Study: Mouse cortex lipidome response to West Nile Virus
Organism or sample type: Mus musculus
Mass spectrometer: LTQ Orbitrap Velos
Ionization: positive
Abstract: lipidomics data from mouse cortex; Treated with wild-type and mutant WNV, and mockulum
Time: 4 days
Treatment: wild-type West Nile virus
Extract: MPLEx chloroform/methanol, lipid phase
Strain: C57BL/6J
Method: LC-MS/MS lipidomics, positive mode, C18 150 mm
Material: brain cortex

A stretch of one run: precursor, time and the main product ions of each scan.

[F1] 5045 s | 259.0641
mass/charge Relative
145.1197    7
157.0316    28
163.0498    7
173.0852    9
185.0799    17
187.1096    9
199.1275    20
201.0134    19
203.1223    12
213.1981    30
214.9726    7
217.0501    20
241.2044    100
242.0781    19

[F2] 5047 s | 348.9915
mass/charge Relative
107.0728    37
112.0753    100
123.1143    35
131.8839    34
132.9646    31
149.0233    54
154.1220    38
184.9847    78
224.1380    36
288.9816    72

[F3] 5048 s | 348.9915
mass/charge Relative
163.1502    15
168.0518    18
186.9474    18
187.9842    16
219.1407    20
260.2323    16
261.1612    45
275.2026    16
289.2634    25
291.2397    30
293.1467    25
306.9727    24
331.3517    100
332.3607    33

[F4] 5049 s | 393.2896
mass/charge Relative
151.0891    14
179.0333    9
227.1306    11
251.0627    12
279.9899    9
281.1938    14
291.1216    12
305.1396    15
311.0908    23
319.2522    25
333.1742    43
335.0992    32
347.2263    21
375.2689    100

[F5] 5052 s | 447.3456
mass/charge Relative
85.1219     9
99.1272     6
141.0309    65
287.9623    4
289.0883    100
307.1257    24
359.2055    2
361.3019    3
387.3130    5
403.3463    3
429.4019    21

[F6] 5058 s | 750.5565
mass/charge Relative
364.2297    32
365.2972    20
386.4031    18
390.3185    100
609.5665    82
652.5970    68
665.5245    31
689.6443    22
690.4784    51
692.6267    20
707.5054    94
731.8530    31
732.5531    78
733.6569    41

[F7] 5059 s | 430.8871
mass/charge Relative
208.8883    10
210.9068    5
311.3494    5
318.9382    50
320.0971    2
320.9146    100
412.4120    3
413.2640    4

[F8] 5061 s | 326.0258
mass/charge Relative
223.9776    6
224.9782    37
233.0352    3
266.0050    40
266.9889    100

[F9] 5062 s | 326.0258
mass/charge Relative
125.0989    5
200.0860    5
221.1404    5
238.1375    9
248.2624    4
251.1387    6
264.9765    5
265.9753    100
267.0523    50
268.0141    7
280.1237    4
282.2273    4
308.2538    47
309.1762    15

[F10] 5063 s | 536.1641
mass/charge Relative
149.0445    54
167.0545    9
221.0836    12
223.0629    12
239.0920    4
281.0505    85
299.0609    100
326.9663    5
341.0175    11
344.9755    16
359.0278    14
415.0356    58
476.8716    8
503.1050    8

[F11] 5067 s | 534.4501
mass/charge Relative
347.1029    10
384.8732    14
394.3166    15
449.3983    13
452.9944    28
474.3531    50
475.1785    24
476.1851    23
488.6946    13
489.9774    12
492.1708    10
499.0007    27
516.3979    100
517.3525    98

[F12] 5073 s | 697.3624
mass/charge Relative
305.3768    18
311.2605    39
323.3611    40
340.0318    7
577.5845    13
599.5836    100
612.4104    13
637.2050    23
638.7007    9
639.4293    7
666.9808    10
678.8854    20
679.5868    29
680.4949    74

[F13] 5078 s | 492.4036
mass/charge Relative
270.3129    6
324.9759    3
407.4084    7
410.1325    6
411.0546    6
432.2836    14
434.3951    6
445.9455    4
447.3170    100
456.3324    4
457.2708    5
474.3889    37
475.3308    20
492.3974    26

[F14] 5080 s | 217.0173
mass/charge Relative
122.9927    10
133.0018    4
135.1527    14
147.0158    17
155.0482    41
157.1487    76
157.9609    21
159.0923    12
171.0542    24
173.0663    72
175.1489    40
175.9456    8
199.0477    100
200.1377    17

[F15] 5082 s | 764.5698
mass/charge Relative
184.0625    5
579.6233    3
622.5435    4
623.4944    100
667.3333    3
683.3634    2
704.0397    3
704.6482    6
706.3496    4
720.6210    3
721.5260    3
729.6219    4
746.9020    8
747.6697    4

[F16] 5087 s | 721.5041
mass/charge Relative
397.3461    20
437.1644    26
533.3588    38
579.4492    20
605.9866    20
623.5406    29
633.1130    29
636.2163    42
661.4421    43
663.2510    19
679.4866    33
685.3423    24
703.1694    57
704.1282    100

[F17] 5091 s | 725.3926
mass/charge Relative
340.0244    5
351.3615    29
364.3071    11
537.3046    4
605.5901    18
626.5664    6
627.5288    100
651.4933    6
665.4268    10
666.5454    14
681.5580    9
706.6736    14
707.6694    35
708.4023    17

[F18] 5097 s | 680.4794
mass/charge Relative
539.7473    10
550.3189    14
561.5289    10
568.4150    16
592.2621    11
595.2932    19
598.2831    20
620.4411    32
621.7876    9
623.4857    15
624.4556    56
644.6116    19
662.5288    100
663.4703    48

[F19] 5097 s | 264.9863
mass/charge Relative
95.0854     5
97.1010     4
109.1011    4
111.1167    2
121.1010    3
123.1166    3
135.1164    3
149.1322    2
221.9921    4
222.9762    100
223.9775    69
224.9783    22
247.2419    6
264.9865    48

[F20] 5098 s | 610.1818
mass/charge Relative
149.0446    21
167.0551    3
221.0839    31
239.0940    11
266.9994    4
281.0509    15
283.2625    11
285.0092    28
299.0611    19
344.9752    3
355.0695    100
400.9820    8
415.0367    10
418.9931    5

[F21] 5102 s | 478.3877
mass/charge Relative
364.2245    9
376.1737    10
393.1836    41
404.2551    17
417.7024    12
418.3842    24
420.1920    21
433.4639    20
434.2846    13
443.0490    15
460.4576    65
461.2847    33
469.7277    13
478.3919    100

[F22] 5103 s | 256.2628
mass/charge Relative
84.0891     8
140.1759    7
144.1888    7
160.0565    9
196.1241    23
210.0409    17
211.0450    8
213.0472    8
214.0971    16
220.1002    15
228.0980    11
238.1373    100
239.0903    63
247.2662    6

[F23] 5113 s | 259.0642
mass/charge Relative
90.1235     16
167.0784    17
173.0928    18
175.1226    54
177.0708    29
185.0507    35
187.1750    20
199.1131    52
213.0695    100
217.0588    72
231.0029    20
240.1422    25
241.1134    75
242.2018    51

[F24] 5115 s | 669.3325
mass/charge Relative
283.2437    56
295.2902    87
311.3168    99
312.3362    28
339.9932    20
413.2429    24
570.5997    20
571.5271    35
595.3874    20
609.1394    68
610.8565    81
650.5677    19
651.4158    53
652.3632    100

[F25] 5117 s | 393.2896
mass/charge Relative
192.9851    14
238.9614    13
281.1583    30
287.0652    19
305.1117    15
311.1598    25
317.3878    18
319.1060    21
330.1835    12
333.1280    26
334.0425    13
357.3018    15
375.3212    100
376.1552    19

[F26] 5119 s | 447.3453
mass/charge Relative
141.1431    67
149.1577    6
167.1282    3
288.2894    16
289.1200    100
293.1895    2
307.2140    34
347.0932    3
358.4029    3
389.0655    5
415.3479    2
429.4041    28
430.2734    8
447.3496    24

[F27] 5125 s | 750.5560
mass/charge Relative
364.2755    40
365.3271    38
366.2447    20
390.2071    58
482.0157    16
609.5380    100
652.0104    21
665.5049    35
668.3311    25
707.2599    46
731.8015    22
732.7206    64
733.6111    50
750.5566    100

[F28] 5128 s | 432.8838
mass/charge Relative
208.8879    8
210.8951    12
269.0164    4
318.9455    8
320.8426    100
322.8843    68
373.2668    2
414.3948    3
415.2925    7

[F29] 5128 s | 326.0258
mass/charge Relative
223.9774    5
224.9782    36
233.0358    2
266.0050    39
266.9890    100

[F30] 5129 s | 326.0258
mass/charge Relative
196.1084    5
233.2575    6
240.9136    6
252.0936    10
265.2917    9
266.0041    100
267.1522    62
268.0546    7
280.1129    6
284.0984    13
289.3570    5
307.1071    16
308.1141    51
309.1616    15

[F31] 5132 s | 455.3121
mass/charge Relative
209.0417    21
267.0992    24
269.1117    21
315.2629    35
323.2320    20
325.2367    23
329.3241    23
367.1967    47
371.2106    24
373.1208    53
395.1828    67
411.2571    19
419.3020    22
437.4474    100

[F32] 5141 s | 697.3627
mass/charge Relative
305.2928    7
311.2455    45
312.2278    6
323.3590    26
340.0693    13
555.4311    6
577.5552    15
599.6097    100
609.4019    7
615.0562    7
637.3771    20
678.7221    21
679.6707    30
680.4073    31

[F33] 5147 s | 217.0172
mass/charge Relative
111.0433    15
135.0208    4
137.0803    6
147.1815    9
153.9226    7
155.0050    32
156.9572    100
157.8722    7
161.0272    13
173.1991    52
174.9831    10
181.9367    9
199.0486    81
200.0282    4

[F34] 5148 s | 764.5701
mass/charge Relative
313.2767    3
623.5480    100
658.7749    2
664.3242    2
666.6434    3
679.4108    3
682.1698    2
704.2000    4
705.1050    3
706.4794    7
729.5325    3
732.7275    2
746.5790    12
747.6383    10

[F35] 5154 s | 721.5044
mass/charge Relative
433.2016    19
465.1823    25
539.5319    19
587.5333    20
623.5927    80
633.1945    48
636.1902    34
639.2537    29
649.4346    18
660.2445    19
661.3856    78
685.6638    23
703.1958    100
704.5121    79

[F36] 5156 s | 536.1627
mass/charge Relative
147.0652    6
149.0445    73
167.0551    12
221.0836    13
223.0630    9
225.0437    6
281.0506    88
299.0610    100
326.9656    5
341.0167    12
344.9754    28
359.0282    13
415.0355    34
417.8572    7

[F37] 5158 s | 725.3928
mass/charge Relative
333.3921    8
351.3147    21
364.2587    6
605.5850    10
627.6702    100
640.2397    5
643.3600    9
665.3837    15
666.5326    10
667.5015    5
681.5864    9
706.9398    17
707.7117    21
708.3983    10

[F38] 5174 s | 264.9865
mass/charge Relative
95.0854     4
97.1009     4
109.1009    4
111.1167    2
121.1010    2
135.1162    3
149.1323    3
221.9918    4
222.9761    100
223.9774    68
224.9782    23
247.2414    4
264.9863    41

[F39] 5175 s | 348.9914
mass/charge Relative
107.0101    42
109.1011    58
118.1503    34
123.0793    48
133.0854    49
175.0854    34
184.9855    87
198.1492    39
204.8024    34
229.0805    35
276.3185    37
288.9815    100
294.3141    46
345.1640    36

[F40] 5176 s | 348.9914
mass/charge Relative
151.1305    10
163.1532    22
181.0519    14
195.1849    10
217.1779    11
223.1065    12
266.8640    22
289.1360    26
291.0676    12
302.2010    13
307.1155    35
321.2482    11
330.2550    38
331.2347    100

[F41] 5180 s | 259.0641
mass/charge Relative
109.1185    16
151.0635    20
156.9996    50
177.0644    24
189.1807    16
199.0792    19
213.1986    100
215.2265    24
216.9884    84
230.2298    17
231.2408    33
240.2671    25
241.1276    88
242.1281    50

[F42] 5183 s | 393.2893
mass/charge Relative
150.0376    10
227.0514    7
265.1159    8
274.9692    7
279.1476    22
281.1823    18
294.1526    14
311.0598    26
317.2802    6
333.2436    37
335.1391    14
339.1950    8
351.4360    11
375.2365    100

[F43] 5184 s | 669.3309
mass/charge Relative
283.2876    86
295.2253    51
311.2947    100
395.2017    17
423.2836    24
486.3760    16
575.2998    18
581.3514    16
584.1284    24
609.4321    26
611.0268    22
650.5453    28
651.5630    62
652.4238    49

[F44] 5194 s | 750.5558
mass/charge Relative
361.2676    26
365.3197    43
390.3568    48
609.6368    100
662.7649    31
663.4926    22
665.3149    55
690.4174    52
705.4977    23
707.5402    38
731.6831    30
732.5607    56
733.5984    43
741.3816    30

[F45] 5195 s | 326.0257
mass/charge Relative
222.9937    2
223.9774    5
224.9782    36
233.0355    3
266.0049    41
266.9890    100

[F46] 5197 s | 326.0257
mass/charge Relative
135.0613    3
137.1098    5
208.1891    3
210.2240    4
262.1674    5
265.0930    6
266.0907    100
267.1311    44
284.1769    8
290.2799    4
291.2884    6
307.2610    12
308.1552    22
309.1324    20

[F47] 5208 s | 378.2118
mass/charge Relative
123.0325    49
165.1340    42
178.1100    29
180.1053    47
271.8631    48
281.3302    52
290.1760    94
308.3491    38
318.3265    60
319.2024    57
320.2074    48
334.1523    68
360.3464    100
361.1757    28

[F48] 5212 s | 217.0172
mass/charge Relative
105.1254    7
115.0519    7
121.0458    21
134.9895    5
140.9745    16
155.0831    26
157.0187    100
157.9665    9
171.0688    5
173.0614    45
174.9312    9
180.9593    20
189.0778    6
199.1322    56

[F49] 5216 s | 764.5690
mass/charge Relative
184.1160    5
579.5548    3
623.5150    100
665.3849    3
669.5476    3
679.4172    6
680.4099    3
682.6355    3
704.4092    6
705.5674    5
707.1365    7
729.6560    3
746.4564    9
747.5405    7

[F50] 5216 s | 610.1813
mass/charge Relative
149.0446    20
167.0551    3
221.0836    28
239.0944    10
266.9984    4
281.0509    16
283.2625    13
285.0087    33
299.0604    15
344.9756    4
355.0692    100
400.9839    12
415.0353    9
418.9947    6

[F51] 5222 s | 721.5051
mass/charge Relative
573.5051    13
581.4716    11
623.4763    11
636.2268    13
639.4677    23
647.5167    10
661.2731    41
663.5183    11
675.7740    14
685.3306    9
702.8607    29
703.6356    49
704.4731    20
721.5018    100

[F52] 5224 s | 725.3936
mass/charge Relative
333.2287    10
339.9034    9
351.2596    27
605.5283    20
621.0865    7
627.5100    100
640.2501    10
643.2136    15
666.4192    6
680.8420    8
681.5874    15
706.7163    8
707.4832    23
708.4521    22

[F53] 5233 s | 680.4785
mass/charge Relative
552.5253    11
568.5875    16
595.1605    22
598.4833    15
602.4867    14
606.4559    16
617.3983    11
620.3805    18
624.3301    58
634.9024    20
639.4460    12
648.7202    12
662.4536    100
663.5037    71

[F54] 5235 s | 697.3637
mass/charge Relative
311.3037    23
312.3640    5
323.3011    27
340.0427    6
573.5861    8
577.5074    8
599.4999    100
611.7596    8
637.3679    12
639.1764    10
653.2271    5
678.6890    9
679.5220    21
680.4193    23

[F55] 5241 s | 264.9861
mass/charge Relative
95.0854     5
97.1011     4
109.1008    3
121.1005    3
135.1166    3
149.1324    2
221.9919    4
222.9762    100
223.9774    70
224.9782    24
247.2415    5
264.9863    43

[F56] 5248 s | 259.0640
mass/charge Relative
90.0356     16
156.9062    23
174.9928    10
185.2148    13
199.2029    20
212.2428    14
213.1014    16
217.0710    33
223.1485    10
230.2684    9
231.2603    17
240.1939    9
241.0347    100
242.0617    15

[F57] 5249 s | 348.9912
mass/charge Relative
95.0849     67
109.1010    100
112.0758    62
123.0804    67
149.0226    52
151.8722    29
159.1138    33
160.9657    33
163.2050    35
165.8048    28
184.9854    83
278.1809    36
288.9835    90

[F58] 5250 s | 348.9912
mass/charge Relative
195.2248    10
208.1792    10
261.1078    14
267.1436    22
272.9964    9
289.2028    24
289.9826    11
303.2169    10
305.2828    22
313.1868    16
320.2548    10
330.3759    12
331.2077    100
332.3113    19

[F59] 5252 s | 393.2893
mass/charge Relative
155.1131    12
280.1634    18
281.1975    11
291.0375    10
293.2664    14
307.8286    24
311.1751    34
333.1826    44
335.2631    17
347.2833    11
351.1554    10
357.3264    14
375.2979    100
376.2530    19

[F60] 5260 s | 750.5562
mass/charge Relative
364.2742    27
365.2569    56
390.2385    61
609.5800    80
652.6517    47
664.9742    20
665.5898    19
690.5870    52
692.5308    22
707.5826    43
715.4927    26
731.7815    34
732.5277    100
733.6208    54

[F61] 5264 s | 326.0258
mass/charge Relative
154.0938    5
209.2021    9
238.2059    11
241.0752    6
244.0635    7
248.1745    8
265.9348    100
267.0406    54
279.1054    11
284.2306    28
290.2504    6
307.3597    26
308.2777    43
309.1978    22

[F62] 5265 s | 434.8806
mass/charge Relative
178.0617    3
178.9279    4
208.9300    2
210.9362    7
212.8424    2
320.8472    30
322.8400    100
324.8365    35
374.3047    2
375.1955    2
376.2571    3
377.3258    5
416.3045    9
417.1960    15

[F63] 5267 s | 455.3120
mass/charge Relative
209.0779    22
251.1779    23
295.1603    25
315.0984    41
323.1929    36
329.1922    43
367.2133    25
373.2299    25
381.2473    37
395.2327    87
397.2877    36
411.2529    24
437.2816    100
438.2769    40

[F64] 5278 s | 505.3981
mass/charge Relative
329.1850    12
417.4526    11
420.2336    12
421.0182    17
423.1724    13
431.2812    13
445.2085    40
447.2615    20
462.1339    9
469.5057    13
477.5559    10
487.4289    100
488.5147    23
497.0926    10

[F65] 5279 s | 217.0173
mass/charge Relative
87.0835     9
101.0266    6
129.0441    10
130.0611    4
134.9648    8
143.0621    5
155.1211    47
157.1609    100
161.1941    11
173.1385    51
175.0410    20
185.0721    6
188.2376    6
199.0742    71

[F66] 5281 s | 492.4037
mass/charge Relative
270.2077    15
292.1370    4
325.1483    4
404.4022    5
407.0275    8
409.2234    5
432.0350    10
433.1898    10
434.3101    7
446.3776    11
447.3271    100
456.3971    4
474.3592    52
475.3052    19

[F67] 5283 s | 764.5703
mass/charge Relative
184.0453    2
579.7094    3
623.4807    100
627.6215    2
679.3610    6
701.2509    2
704.7279    5
705.6599    3
706.7456    5
728.8152    5
729.7462    3
746.5624    12
747.4385    8

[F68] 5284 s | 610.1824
mass/charge Relative
149.0444    19
167.0552    3
221.0836    34
239.0943    11
266.9981    4
281.0502    17
283.2623    11
285.0088    27
299.0611    16
344.9749    5
355.0690    100
400.9837    12
415.0356    11
418.9953    7

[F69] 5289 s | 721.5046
mass/charge Relative
459.1951    8
521.2618    8
539.2363    10
580.6307    17
595.4747    8
606.5518    17
623.5614    15
636.1577    14
639.0098    29
661.3044    21
661.9104    12
703.4541    42
704.5645    18
721.5109    100

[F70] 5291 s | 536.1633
mass/charge Relative
147.0647    5
149.0446    68
167.0549    15
221.0838    12
223.0631    13
239.0931    6
281.0505    75
299.0611    100
326.9652    9
341.0170    12
344.9754    29
359.0269    12
415.0357    37
417.8562    9

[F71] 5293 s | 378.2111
mass/charge Relative
196.1430    12
234.9402    15
236.1739    19
263.8406    13
296.3626    9
297.1788    9
316.2780    15
319.1200    10
320.0632    15
322.0661    10
334.3501    24
360.1961    63
361.2490    9
378.2115    100

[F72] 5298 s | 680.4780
mass/charge Relative
506.2294    10
511.4482    8
552.3622    8
592.4856    9
594.9809    21
599.0725    9
617.3713    14
620.4084    20
621.6733    14
623.8392    18
624.5566    61
636.9923    8
662.4562    100
663.4998    55

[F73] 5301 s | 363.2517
mass/charge Relative
99.0818     25
148.9816    16
195.1706    4
247.0424    100
250.8820    2
252.1226    2
265.1089    11
278.0544    4
281.0218    3
303.2135    9
305.1141    5
307.2041    2
345.2267    25
346.2002    8

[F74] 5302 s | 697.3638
mass/charge Relative
311.3070    37
312.2600    10
323.2304    26
340.0338    7
577.6255    9
599.5329    100
614.9208    5
623.4382    6
637.3353    26
639.1149    14
652.7999    6
678.5882    10
679.7483    25
680.3880    37

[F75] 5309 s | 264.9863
mass/charge Relative
95.0855     4
97.1012     4
109.1011    4
121.1010    3
123.1166    3
135.1165    3
149.1319    3
221.9924    4
222.9763    100
223.9776    69
224.9784    25
247.2418    5
264.9866    45

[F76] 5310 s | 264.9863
mass/charge Relative
135.0344    4
149.0908    6
151.1597    8
163.1780    5
165.1346    4
177.0826    7
191.2084    4
205.1662    11
207.0930    6
219.1313    8
222.9345    4
229.0829    5
246.1721    10
247.2059    100

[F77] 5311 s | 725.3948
mass/charge Relative
333.3486    6
340.0498    8
351.2938    30
365.2496    6
605.5500    18
626.5952    14
627.5414    100
640.1646    6
665.3513    12
666.7328    5
682.5203    6
706.8452    16
707.7036    17
708.3757    24

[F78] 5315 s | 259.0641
mass/charge Relative
157.0530    56
175.1392    25
176.9995    21
185.0764    34
199.1530    52
203.1241    29
213.0399    49
215.9944    21
217.0614    54
223.1501    28
231.1897    27
240.2328    46
241.1763    100
242.1463    31

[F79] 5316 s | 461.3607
mass/charge Relative
141.0839    27
155.0792    22
209.0987    11
289.1356    41
303.1518    42
329.2151    12
376.0383    14
387.1342    17
389.4099    10
401.2478    25
402.2457    15
403.2466    16
443.3161    100
444.4291    19

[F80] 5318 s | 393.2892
mass/charge Relative
244.9771    13
249.0630    18
281.2315    25
286.9777    14
289.2290    17
305.1522    22
311.0535    31
319.2910    14
333.1740    100
335.0980    20
351.0893    21
365.3076    15
375.1488    93
376.1693    25

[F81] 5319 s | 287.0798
mass/charge Relative
105.0301    11
161.0764    4
176.9857    100
204.9684    6
213.0598    4
225.0867    4
227.0683    7
228.9864    4
241.1740    18
245.0078    9
251.2590    5
259.2555    8
269.1309    33
270.1974    6

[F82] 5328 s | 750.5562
mass/charge Relative
361.4211    24
364.2556    38
365.2178    49
390.3484    82
609.5232    55
646.3204    37
652.5800    59
663.4760    23
665.3276    49
689.9739    32
692.0778    30
707.8773    29
732.4888    100
733.5352    54

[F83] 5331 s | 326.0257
mass/charge Relative
222.9935    2
223.9774    5
224.9782    40
233.0355    3
266.0050    42
266.9889    100

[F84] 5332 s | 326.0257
mass/charge Relative
193.2164    6
194.0934    5
219.7831    3
240.9862    9
264.2710    4
265.9087    100
266.9944    47
281.1949    5
284.2177    5
291.0432    3
307.1772    26
308.1861    47
309.1417    20
319.0014    4

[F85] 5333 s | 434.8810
mass/charge Relative
178.0556    6
209.0705    5
210.9211    11
212.9297    5
320.9283    29
322.9040    100
324.8904    29
335.2083    4
375.3853    6
377.2711    4
399.2786    3
416.4220    12
417.2853    9
418.2834    5

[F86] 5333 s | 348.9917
mass/charge Relative
104.9921    35
114.9046    33
124.1512    24
149.0234    43
159.0978    30
184.9856    100
202.9840    30
207.9636    42
228.1527    28
238.1055    28
288.9812    89
334.3590    27

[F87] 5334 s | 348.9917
mass/charge Relative
175.0034    15
191.1271    15
243.0880    15
260.1859    14
266.8916    63
275.1490    20
288.1581    22
289.1382    52
291.2430    42
303.1565    16
307.3099    29
312.7324    33
331.3432    100
332.0579    19

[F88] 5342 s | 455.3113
mass/charge Relative
211.0934    26
315.1712    22
323.1703    24
329.0995    44
367.0799    31
370.1314    32
373.1870    46
381.2239    41
395.2030    94
397.2864    27
413.1390    32
419.2527    26
437.4335    100
438.4138    53

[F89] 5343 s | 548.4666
mass/charge Relative
264.2033    22
305.0614    17
306.1271    21
418.3178    11
436.2717    12
461.2586    16
463.0463    16
475.4304    63
488.4635    19
489.2458    35
512.8172    13
530.4876    100
531.4219    55
539.9987    40

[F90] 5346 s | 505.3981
mass/charge Relative
417.3190    16
419.7639    14
420.8295    11
429.2694    8
431.2860    8
444.5049    10
445.3399    22
446.1079    9
447.1830    31
462.9097    9
469.3282    20
487.4513    100
488.4434    17
496.9923    14

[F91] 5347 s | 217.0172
mass/charge Relative
59.0589     20
110.9287    7
125.1341    8
129.0711    12
155.0417    55
156.0793    7
157.0515    100
158.0071    16
159.1492    8
173.1463    48
174.9558    11
176.0482    20
181.0475    10
199.0248    56
